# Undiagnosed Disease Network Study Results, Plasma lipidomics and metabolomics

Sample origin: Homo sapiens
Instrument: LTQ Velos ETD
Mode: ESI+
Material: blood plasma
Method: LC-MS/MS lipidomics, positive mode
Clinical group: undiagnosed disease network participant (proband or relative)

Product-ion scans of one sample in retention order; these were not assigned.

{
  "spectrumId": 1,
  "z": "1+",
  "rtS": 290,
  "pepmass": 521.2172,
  "mz": [264.2889, 280.2220, 347.2699, 439.0359, 485.4232, 502.4784, 503.4562],
  "intensity": [19, 5, 10, 4, 4, 100, 60]
}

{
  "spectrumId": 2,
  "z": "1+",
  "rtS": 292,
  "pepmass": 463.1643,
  "mz": [245.1868, 253.1024, 275.0835, 313.3217, 329.3590, 347.2670, 349.3802, 351.0995, 379.0717, 399.4453, 403.2452, 405.1373, 407.1457, 419.3922, 427.3461, 436.7472, 445.3633, 446.2341],
  "intensity": [6, 8, 34, 11, 4, 9, 6, 14, 5, 5, 22, 6, 71, 6, 28, 5, 100, 10]
}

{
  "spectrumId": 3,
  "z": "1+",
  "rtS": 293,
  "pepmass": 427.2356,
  "mz": [111.8826, 128.9538, 262.9814, 272.0925, 318.8983, 344.8785, 352.9323, 366.1592, 409.3075],
  "intensity": [20, 85, 100, 21, 32, 50, 22, 30, 45]
}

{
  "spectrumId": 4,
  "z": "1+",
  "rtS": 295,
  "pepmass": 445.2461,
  "mz": [313.2263, 315.2153, 329.2617, 333.1462, 345.2300, 362.8810, 363.9054, 369.3200, 385.0221, 386.9828, 399.3800, 401.2119, 403.1928, 409.2615, 427.2677, 428.1776, 429.0357, 436.8286],
  "intensity": [5, 6, 5, 15, 6, 50, 5, 7, 20, 19, 16, 7, 6, 53, 100, 22, 58, 12]
}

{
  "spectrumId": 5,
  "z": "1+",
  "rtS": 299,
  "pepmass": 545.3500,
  "mz": [128.9535, 156.0155, 164.9202, 193.9451, 305.1416, 313.8435, 371.1665, 375.1810, 377.1954, 445.2853, 446.3295, 487.1422, 519.0699, 532.2125],
  "intensity": [94, 34, 42, 34, 100, 32, 70, 50, 98, 33, 40, 37, 39, 39]
}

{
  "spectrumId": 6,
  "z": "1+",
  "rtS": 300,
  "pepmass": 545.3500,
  "mz": [323.2322, 377.3349, 391.2686, 423.3594, 433.2758, 455.4692, 460.0435, 461.2071, 463.1145, 464.0955, 473.3224, 485.1648, 487.1553, 487.9305, 509.1864, 513.3629, 526.5115, 527.4196],
  "intensity": [12, 20, 25, 93, 14, 13, 25, 22, 19, 19, 24, 61, 19, 22, 19, 33, 23, 100]
}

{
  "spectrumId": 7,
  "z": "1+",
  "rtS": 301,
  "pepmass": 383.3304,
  "mz": [95.1326, 157.0591, 163.2015, 175.1561, 197.1472, 231.2295, 243.2220, 267.2608, 271.2289, 291.1628, 323.1553, 324.1839, 325.1404, 327.1886, 348.3290, 365.3338, 366.3445, 374.7305],
  "intensity": [8, 12, 8, 5, 5, 6, 7, 7, 14, 5, 10, 4, 8, 8, 7, 100, 11, 5]
}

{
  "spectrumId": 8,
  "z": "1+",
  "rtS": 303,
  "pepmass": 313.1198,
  "mz": [83.0825, 165.1633, 171.1485, 175.1468, 205.1708, 213.1259, 216.1560, 229.2164, 239.2092, 253.2671, 257.1658, 269.2007, 271.2303, 277.1844, 281.2933, 295.2342, 296.3148, 299.2875],
  "intensity": [55, 17, 14, 30, 15, 15, 20, 12, 17, 19, 100, 17, 30, 27, 59, 78, 21, 26]
}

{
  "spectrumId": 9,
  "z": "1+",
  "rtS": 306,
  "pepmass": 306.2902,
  "mz": [95.1108, 141.1227, 142.0849, 161.0806, 193.1832, 207.2222, 210.1096, 221.2357, 225.1120, 227.1442, 244.1865, 247.7335, 251.9909, 257.2676, 261.7353, 271.2831, 288.3126, 289.3056],
  "intensity": [9, 23, 10, 26, 11, 100, 13, 65, 34, 16, 18, 32, 15, 33, 24, 39, 62, 36]
}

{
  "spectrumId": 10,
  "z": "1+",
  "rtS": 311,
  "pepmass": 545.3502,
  "mz": [357.1783, 387.3094, 397.2186, 423.4312, 445.4174, 460.9961, 463.0609, 478.6943, 484.6693, 485.2942, 487.1780, 488.3439, 489.1778, 501.3123, 509.3737, 513.3954, 527.1884, 528.1590],
  "intensity": [9, 9, 8, 33, 11, 22, 16, 10, 28, 37, 66, 17, 22, 14, 10, 28, 100, 19]
}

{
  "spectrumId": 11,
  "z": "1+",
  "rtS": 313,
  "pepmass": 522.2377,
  "mz": [279.1689, 280.2322, 329.2014, 330.2811, 347.2271, 348.2025, 449.0473, 462.2661, 464.3060, 466.1297, 467.3839, 468.4279, 485.3947, 486.3534, 503.4531, 504.4856, 505.2598, 513.4786],
  "intensity": [26, 13, 10, 10, 78, 41, 66, 8, 6, 8, 14, 12, 12, 12, 100, 68, 19, 10]
}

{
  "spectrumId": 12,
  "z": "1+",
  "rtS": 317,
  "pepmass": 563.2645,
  "mz": [211.1581, 463.3093, 473.4525, 478.6823, 479.3527, 481.1392, 499.9883, 503.1857, 504.5489, 505.3246, 507.2660, 519.3173, 527.5302, 531.2067, 544.5305, 545.4243, 546.5201, 554.5108],
  "intensity": [8, 7, 7, 20, 7, 41, 8, 62, 24, 27, 49, 13, 13, 14, 100, 76, 22, 15]
}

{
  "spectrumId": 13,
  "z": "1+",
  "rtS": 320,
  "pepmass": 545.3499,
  "mz": [340.2499, 375.2924, 377.3271, 416.2281, 423.3298, 457.3527, 463.1118, 473.3001, 485.2934, 486.8397, 487.4925, 488.2712, 500.7366, 501.4258, 513.4517, 519.0422, 527.4244, 528.2510],
  "intensity": [13, 23, 14, 15, 13, 9, 12, 9, 46, 14, 29, 10, 11, 15, 31, 13, 100, 18]
}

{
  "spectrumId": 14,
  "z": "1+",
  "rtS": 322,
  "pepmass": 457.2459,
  "mz": [90.9368, 128.9535, 156.1390, 213.2395, 227.2138, 229.9235, 245.0716, 326.1354, 371.1731, 372.1613, 410.2685, 411.2695, 439.3570, 452.2488],
  "intensity": [21, 56, 58, 25, 20, 20, 21, 23, 26, 40, 57, 50, 100, 25]
}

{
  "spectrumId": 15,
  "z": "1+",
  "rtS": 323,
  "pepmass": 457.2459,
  "mz": [156.1845, 325.3704, 341.2302, 370.1515, 372.2007, 373.0630, 375.1277, 397.2840, 399.3304, 410.3722, 411.3909, 413.1913, 415.2792, 416.1521, 421.3954, 439.3618, 440.2217, 457.2503],
  "intensity": [5, 6, 11, 5, 6, 10, 11, 11, 45, 8, 8, 9, 7, 5, 10, 100, 5, 26]
}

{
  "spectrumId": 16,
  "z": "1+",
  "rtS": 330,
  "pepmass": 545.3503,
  "mz": [295.1594, 447.5141, 459.7933, 463.3739, 472.9611, 478.3035, 479.0796, 485.1370, 485.8848, 486.6517, 487.2598, 489.3468, 499.3241, 501.2820, 509.3842, 513.3826, 526.8557, 527.5545],
  "intensity": [9, 11, 13, 15, 22, 20, 15, 24, 20, 9, 38, 11, 11, 20, 22, 18, 14, 100]
}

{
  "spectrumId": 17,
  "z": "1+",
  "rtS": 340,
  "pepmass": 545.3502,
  "mz": [345.3054, 357.2049, 385.1577, 412.3416, 444.5384, 446.3672, 460.8631, 485.1143, 485.9814, 488.9926, 501.2569, 509.3303, 513.1815, 515.3608, 518.9216, 526.5408, 527.4538, 528.2938],
  "intensity": [9, 10, 10, 13, 21, 12, 29, 28, 10, 17, 19, 10, 12, 13, 9, 20, 100, 28]
}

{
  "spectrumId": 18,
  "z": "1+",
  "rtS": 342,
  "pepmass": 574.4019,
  "mz": [110.9460, 128.9531, 164.9198, 193.0331, 221.7816, 249.8411, 307.9227, 357.1465, 375.1723, 410.8509, 431.2342, 446.2124, 487.2956, 534.3058, 555.3397],
  "intensity": [7, 19, 9, 6, 6, 6, 6, 11, 100, 10, 52, 6, 16, 7, 7]
}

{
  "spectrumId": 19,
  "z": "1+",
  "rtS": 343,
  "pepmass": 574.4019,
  "mz": [281.2089, 367.2775, 431.1653, 487.2804, 488.9292, 493.0657, 514.2609, 515.3770, 516.4787, 517.3220, 520.5645, 530.1315, 531.1751, 539.4544, 542.2532, 555.6311, 556.4316, 557.3117],
  "intensity": [7, 4, 32, 100, 11, 19, 10, 11, 11, 7, 11, 6, 5, 6, 14, 8, 23, 21]
}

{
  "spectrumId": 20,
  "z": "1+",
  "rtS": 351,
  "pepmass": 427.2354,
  "mz": [269.1934, 287.1532, 313.2953, 315.2171, 327.1558, 340.4112, 343.0467, 344.9551, 353.1300, 367.2782, 368.7973, 369.4247, 383.2278, 385.3522, 391.0715, 409.2904, 410.3492, 418.6823],
  "intensity": [54, 22, 8, 21, 13, 12, 9, 58, 13, 23, 18, 8, 15, 7, 9, 100, 18, 11]
}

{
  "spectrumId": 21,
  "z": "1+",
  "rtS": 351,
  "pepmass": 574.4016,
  "mz": [128.9539, 133.0857, 177.1124, 319.1069, 375.1720, 431.2344, 487.2981, 520.1519, 556.5433],
  "intensity": [4, 7, 4, 6, 100, 71, 19, 4, 5]
}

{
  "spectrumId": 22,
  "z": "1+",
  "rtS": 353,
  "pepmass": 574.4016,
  "mz": [431.2731, 452.4401, 487.2639, 488.5677, 514.2357, 515.2006, 516.2116, 517.1238, 520.6154, 524.8014, 529.9996, 542.4426, 556.4669, 557.4931],
  "intensity": [27, 7, 100, 4, 8, 6, 9, 4, 9, 6, 4, 4, 19, 22]
}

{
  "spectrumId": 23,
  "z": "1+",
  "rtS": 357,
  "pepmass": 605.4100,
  "mz": [128.9534, 130.8225, 147.0805, 164.9195, 208.0498, 241.9779, 257.3055, 264.2679, 265.2536, 309.2472, 405.4524, 496.3145, 497.0306, 523.2701, 537.3417, 547.2374, 560.4410, 586.6055],
  "intensity": [100, 27, 49, 60, 27, 27, 31, 41, 27, 36, 27, 29, 32, 52, 26, 48, 28, 32]
}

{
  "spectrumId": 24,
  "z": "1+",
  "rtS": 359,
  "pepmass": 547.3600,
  "mz": [90.9619, 128.9535, 137.1677, 193.1116, 258.8108, 262.2513, 273.8825, 277.2004, 305.1447, 323.1555, 324.9994, 333.2288, 351.0693, 371.1603, 413.8540, 455.1888, 473.1987, 528.5156],
  "intensity": [31, 100, 42, 31, 31, 49, 31, 33, 55, 36, 31, 32, 41, 39, 42, 71, 42, 82]
}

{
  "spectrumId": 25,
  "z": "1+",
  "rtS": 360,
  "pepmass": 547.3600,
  "mz": [262.2526, 323.0222, 371.2339, 447.2409, 463.0926, 465.0394, 487.2049, 488.1585, 489.1981, 490.2996, 502.9102, 504.1042, 511.2323, 515.2726, 528.6884, 529.4738, 530.3249, 538.4699],
  "intensity": [13, 18, 18, 14, 13, 20, 50, 24, 27, 23, 16, 18, 30, 14, 49, 99, 65, 100]
}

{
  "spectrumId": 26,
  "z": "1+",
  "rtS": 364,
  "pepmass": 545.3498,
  "mz": [184.0694, 357.3154, 402.0378, 425.4309, 431.4344, 460.1938, 462.7779, 469.5373, 471.3665, 483.4305, 485.2556, 487.1985, 503.2743, 510.4569, 526.4448, 527.4047, 528.5605, 543.2800],
  "intensity": [27, 7, 6, 35, 17, 34, 14, 6, 6, 8, 15, 8, 12, 6, 43, 100, 9, 9]
}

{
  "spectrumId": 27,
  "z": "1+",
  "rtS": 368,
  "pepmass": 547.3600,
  "mz": [262.2249, 325.1845, 411.2953, 482.4645, 485.0849, 486.3286, 487.3787, 488.3741, 489.2243, 503.2570, 505.1674, 511.6017, 515.3918, 516.6741, 528.5307, 529.3822, 530.3866, 538.3561],
  "intensity": [7, 5, 5, 5, 6, 12, 54, 41, 9, 6, 8, 7, 5, 6, 43, 100, 46, 7]
}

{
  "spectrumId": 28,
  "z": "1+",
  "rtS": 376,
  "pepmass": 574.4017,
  "mz": [431.2006, 481.3647, 487.3742, 489.3109, 490.3187, 491.3689, 492.2514, 493.2397, 513.4379, 514.3730, 515.2042, 516.3705, 517.1852, 555.5026, 556.5115, 557.4301, 565.2421, 566.1951],
  "intensity": [29, 51, 100, 7, 15, 7, 10, 12, 9, 15, 9, 60, 12, 10, 29, 20, 11, 8]
}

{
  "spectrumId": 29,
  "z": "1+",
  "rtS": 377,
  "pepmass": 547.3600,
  "mz": [371.3079, 433.4981, 473.3893, 480.2785, 486.2971, 487.4100, 489.5850, 490.2778, 491.1886, 496.2799, 503.3321, 511.4549, 512.3910, 515.4749, 528.5429, 529.4625, 530.3608, 538.9576],
  "intensity": [11, 7, 9, 7, 9, 11, 13, 55, 8, 7, 8, 9, 9, 10, 27, 100, 47, 10]
}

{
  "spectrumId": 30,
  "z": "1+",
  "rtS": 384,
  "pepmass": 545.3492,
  "mz": [184.0733, 185.0770],
  "intensity": [100, 22]
}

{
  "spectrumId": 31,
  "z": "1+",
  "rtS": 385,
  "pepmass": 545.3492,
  "mz": [184.0871, 185.0587, 461.1976, 463.2384, 469.4926, 485.3239, 487.5059, 491.5956, 509.5494, 513.4169, 527.3806, 536.8702],
  "intensity": [50, 13, 5, 6, 6, 18, 16, 6, 6, 5, 100, 5]
}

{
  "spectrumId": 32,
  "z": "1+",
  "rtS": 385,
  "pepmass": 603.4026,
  "mz": [95.0854, 109.1006, 128.9535, 133.0855, 183.1840, 202.0588, 262.2524, 323.1646, 338.7389, 368.9643, 426.2421, 521.2466, 557.3316, 578.2586],
  "intensity": [100, 62, 77, 45, 44, 40, 54, 35, 52, 44, 40, 78, 49, 43]
}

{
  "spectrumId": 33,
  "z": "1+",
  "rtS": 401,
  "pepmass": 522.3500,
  "mz": [184.0734, 185.0770, 186.0778, 458.4074],
  "intensity": [100, 39, 30, 5]
}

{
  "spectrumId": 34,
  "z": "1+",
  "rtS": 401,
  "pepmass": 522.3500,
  "mz": [184.0335, 185.0408, 186.0288, 485.3694, 486.4026, 502.3386, 503.3595, 504.3189],
  "intensity": [84, 35, 22, 6, 6, 5, 32, 100]
}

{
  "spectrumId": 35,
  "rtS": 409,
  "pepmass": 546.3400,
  "mz": [104.1069, 105.1102, 184.0734, 185.0770, 186.0779, 528.3360, 546.3464],
  "intensity": [45, 15, 100, 37, 22, 13, 40]
}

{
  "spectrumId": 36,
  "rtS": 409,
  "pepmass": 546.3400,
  "mz": [184.0899, 185.1114, 527.3907, 528.3644, 529.3848],
  "intensity": [28, 11, 68, 100, 8]
}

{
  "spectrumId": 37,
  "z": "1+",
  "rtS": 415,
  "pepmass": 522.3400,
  "mz": [104.1068, 105.1101, 184.0732, 185.0769, 186.0777, 504.3360, 522.3452],
  "intensity": [45, 14, 100, 39, 29, 9, 15]
}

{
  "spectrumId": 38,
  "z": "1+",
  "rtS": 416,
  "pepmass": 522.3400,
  "mz": [184.0594, 185.0526, 186.0668, 502.3388, 503.3531, 504.3301],
  "intensity": [21, 9, 5, 5, 24, 100]
}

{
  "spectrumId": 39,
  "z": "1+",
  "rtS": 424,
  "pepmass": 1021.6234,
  "mz": [461.2488, 522.2777, 544.3514, 960.5292, 961.5321],
  "intensity": [22, 52, 4, 100, 18]
}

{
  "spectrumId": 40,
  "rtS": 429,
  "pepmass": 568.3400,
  "mz": [146.9818, 363.2893, 385.2715, 509.2637, 568.3383],
  "intensity": [74, 32, 16, 100, 26]
}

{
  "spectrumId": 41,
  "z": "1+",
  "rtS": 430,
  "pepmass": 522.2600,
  "mz": [104.1068, 167.9797, 184.0733, 185.0769, 461.2039, 522.2568],
  "intensity": [7, 23, 12, 5, 100, 52]
}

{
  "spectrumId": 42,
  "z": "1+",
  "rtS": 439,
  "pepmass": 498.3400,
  "mz": [184.0733, 185.0770, 186.0778],
  "intensity": [100, 42, 33]
}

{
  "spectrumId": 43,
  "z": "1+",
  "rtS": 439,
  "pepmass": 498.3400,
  "mz": [184.0330, 185.0572, 186.0516, 478.3426, 479.3310, 480.3124],
  "intensity": [87, 36, 23, 4, 36, 100]
}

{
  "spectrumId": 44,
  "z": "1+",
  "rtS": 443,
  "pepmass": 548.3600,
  "mz": [184.0160, 185.0114, 186.0206, 529.3672, 530.3350],
  "intensity": [16, 7, 5, 10, 100]
}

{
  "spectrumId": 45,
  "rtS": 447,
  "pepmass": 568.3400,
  "mz": [104.1069, 146.9819, 509.2641, 568.3394],
  "intensity": [42, 6, 100, 16]
}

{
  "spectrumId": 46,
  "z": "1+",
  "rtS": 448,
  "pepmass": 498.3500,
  "mz": [104.1068, 167.9799, 184.0734, 185.0770, 186.0779, 498.3466],
  "intensity": [8, 7, 100, 44, 33, 5]
}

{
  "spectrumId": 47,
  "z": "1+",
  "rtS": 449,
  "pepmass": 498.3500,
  "mz": [184.0850, 185.0441, 186.0723, 437.3181, 480.3613, 481.4110, 498.3553],
  "intensity": [50, 28, 18, 9, 100, 7, 11]
}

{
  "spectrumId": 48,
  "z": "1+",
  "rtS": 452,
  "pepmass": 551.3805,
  "mz": [146.9818, 346.3334, 368.3152, 492.3076, 508.2516, 551.3818],
  "intensity": [100, 57, 6, 96, 5, 21]
}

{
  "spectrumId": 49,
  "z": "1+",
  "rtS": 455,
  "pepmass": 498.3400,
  "mz": [104.1068, 105.1100, 184.0732, 185.0769, 186.0777, 480.3350, 498.3458],
  "intensity": [44, 14, 100, 37, 29, 11, 28]
}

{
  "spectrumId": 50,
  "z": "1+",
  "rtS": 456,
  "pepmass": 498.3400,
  "mz": [104.0900, 105.0889, 184.0354, 185.0650, 186.0486, 478.3639, 479.3175, 480.3177],
  "intensity": [8, 4, 30, 13, 6, 5, 74, 100]
}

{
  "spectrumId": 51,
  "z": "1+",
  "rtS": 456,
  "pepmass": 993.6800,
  "mz": [104.1068, 105.1101, 184.0733, 185.0770, 186.0778, 478.3297, 479.3327, 480.3355, 496.3399, 497.3432, 498.3459],
  "intensity": [62, 11, 100, 19, 7, 7, 11, 7, 41, 63, 40]
}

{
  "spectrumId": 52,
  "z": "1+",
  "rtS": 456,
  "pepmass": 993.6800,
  "mz": [478.3607, 479.3513, 480.3389, 496.3652, 497.3644, 498.3407, 510.3646, 511.3772, 512.3706, 599.4598, 600.4665, 601.4250],
  "intensity": [12, 17, 9, 71, 100, 65, 5, 7, 5, 18, 35, 31]
}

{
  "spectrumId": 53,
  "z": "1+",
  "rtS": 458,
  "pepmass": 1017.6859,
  "mz": [104.1068, 184.0732, 478.3292, 496.3396, 522.3553],
  "intensity": [15, 100, 5, 25, 6]
}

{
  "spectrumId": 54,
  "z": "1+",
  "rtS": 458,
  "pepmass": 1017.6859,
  "mz": [478.3257, 496.3204, 504.4124, 510.3630, 522.3415, 536.3422, 625.4467, 679.4948],
  "intensity": [17, 100, 12, 7, 95, 7, 42, 6]
}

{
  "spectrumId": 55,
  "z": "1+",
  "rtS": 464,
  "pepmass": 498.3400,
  "mz": [104.1068, 105.1101, 184.0732, 185.0768, 186.0777, 480.3358, 498.3458],
  "intensity": [43, 16, 100, 42, 32, 11, 30]
}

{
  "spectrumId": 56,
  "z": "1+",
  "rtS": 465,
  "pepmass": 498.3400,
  "mz": [104.1122, 184.0938, 185.0784, 186.0814, 478.3663, 479.3692, 480.3602],
  "intensity": [6, 18, 8, 6, 5, 19, 100]
}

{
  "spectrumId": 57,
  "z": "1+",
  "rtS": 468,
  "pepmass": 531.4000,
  "mz": [104.1068, 105.1100, 184.0732, 185.0769, 186.0777, 513.3940, 531.4041],
  "intensity": [46, 14, 100, 41, 29, 13, 31]
}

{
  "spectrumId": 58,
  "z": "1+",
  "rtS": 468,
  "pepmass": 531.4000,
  "mz": [184.0243, 185.0550, 186.0534, 511.4405, 512.4281, 513.3912],
  "intensity": [23, 9, 5, 5, 34, 100]
}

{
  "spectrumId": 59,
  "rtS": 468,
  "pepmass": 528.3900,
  "mz": [104.1067, 184.0732, 510.3850, 528.3951],
  "intensity": [41, 100, 8, 39]
}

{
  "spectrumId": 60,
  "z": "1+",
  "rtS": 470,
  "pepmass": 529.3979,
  "mz": [104.1068, 105.1101, 184.0732, 185.0769, 512.3921],
  "intensity": [39, 9, 100, 22, 11]
}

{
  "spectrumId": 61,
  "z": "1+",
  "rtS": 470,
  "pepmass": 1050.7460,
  "mz": [104.1068, 184.0733, 504.3448, 511.3887, 522.3555, 529.3993],
  "intensity": [57, 100, 9, 9, 51, 48]
}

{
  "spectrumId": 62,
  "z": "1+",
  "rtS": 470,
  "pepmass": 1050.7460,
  "mz": [504.3490, 511.3588, 522.3546, 529.3904, 536.4445, 543.3939, 625.4442, 632.4850],
  "intensity": [15, 16, 100, 99, 6, 8, 30, 31]
}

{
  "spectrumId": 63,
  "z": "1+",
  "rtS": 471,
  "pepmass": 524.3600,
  "mz": [184.0176, 185.0334, 186.0236, 505.3584, 506.3323],
  "intensity": [23, 9, 6, 28, 100]
}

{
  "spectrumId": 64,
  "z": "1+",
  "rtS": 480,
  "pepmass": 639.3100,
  "mz": [393.0862, 394.0899, 395.0921, 526.1838, 527.1868, 582.2470, 583.2496, 639.3123],
  "intensity": [5, 8, 7, 14, 29, 22, 100, 15]
}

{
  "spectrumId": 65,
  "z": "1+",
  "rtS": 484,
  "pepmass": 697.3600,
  "mz": [637.3489, 638.3863, 659.4326, 688.4931],
  "intensity": [100, 55, 6, 13]
}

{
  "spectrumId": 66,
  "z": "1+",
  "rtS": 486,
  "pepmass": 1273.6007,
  "mz": [112.8924, 123.0291, 180.1027, 198.2414, 262.0688, 446.1211, 474.6959, 525.1766, 526.1674, 581.2422, 632.1296, 637.3055, 768.0657, 874.0240, 1044.0494, 1110.4705, 1189.1832, 1233.3352],
  "intensity": [4, 5, 4, 4, 6, 4, 4, 32, 5, 100, 5, 22, 5, 5, 5, 5, 4, 5]
}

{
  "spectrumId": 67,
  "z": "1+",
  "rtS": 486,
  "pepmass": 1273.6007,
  "mz": [525.1518, 581.2003, 637.2681],
  "intensity": [15, 38, 100]
}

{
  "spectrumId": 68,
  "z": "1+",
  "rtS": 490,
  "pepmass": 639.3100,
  "mz": [393.0862, 394.0897, 395.0916, 526.1839, 527.1864, 582.2466, 583.2492, 639.3116],
  "intensity": [5, 8, 7, 14, 31, 21, 100, 15]
}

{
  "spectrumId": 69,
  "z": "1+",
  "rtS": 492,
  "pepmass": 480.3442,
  "mz": [104.0798, 125.0420, 181.0594, 184.0384, 240.0364, 339.2654, 421.2152, 462.2532],
  "intensity": [33, 5, 23, 8, 35, 25, 4, 100]
}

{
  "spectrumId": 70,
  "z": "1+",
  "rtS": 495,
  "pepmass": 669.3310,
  "mz": [181.0263, 245.0939, 283.1097, 313.1204, 369.1828, 557.2068, 613.2698, 669.3325],
  "intensity": [17, 7, 11, 30, 100, 56, 100, 46]
}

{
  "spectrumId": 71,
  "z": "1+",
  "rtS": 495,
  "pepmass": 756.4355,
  "mz": [313.1202, 369.1828, 557.2068, 613.2699, 669.3325],
  "intensity": [9, 48, 28, 95, 100]
}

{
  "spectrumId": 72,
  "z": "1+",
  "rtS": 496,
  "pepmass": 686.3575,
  "mz": [174.0315, 184.0721, 189.0319, 190.8479, 226.0615, 230.0937, 241.0623, 245.0928, 351.3106, 386.2093, 401.2089, 402.1800, 417.9345, 468.1344, 598.6548, 613.2822, 652.5849, 669.3447],
  "intensity": [7, 6, 7, 6, 14, 21, 18, 28, 6, 100, 81, 5, 5, 6, 8, 7, 6, 8]
}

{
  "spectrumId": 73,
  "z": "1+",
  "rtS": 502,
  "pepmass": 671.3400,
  "mz": [181.0261, 182.0291, 245.0938, 246.0976, 283.1091, 284.1127, 313.1199, 314.1232, 315.1258, 369.1825, 370.1861, 371.1886, 557.2062, 558.2101, 559.2125, 614.2718, 615.2754, 671.3333],
  "intensity": [19, 6, 5, 4, 7, 7, 16, 20, 11, 42, 65, 45, 6, 33, 43, 43, 100, 52]
}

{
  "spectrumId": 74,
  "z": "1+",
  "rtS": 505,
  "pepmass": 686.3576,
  "mz": [468.1418, 532.4344, 596.3582, 601.1422, 605.2997, 627.3817, 628.4797, 669.2717],
  "intensity": [5, 4, 5, 8, 7, 16, 7, 100]
}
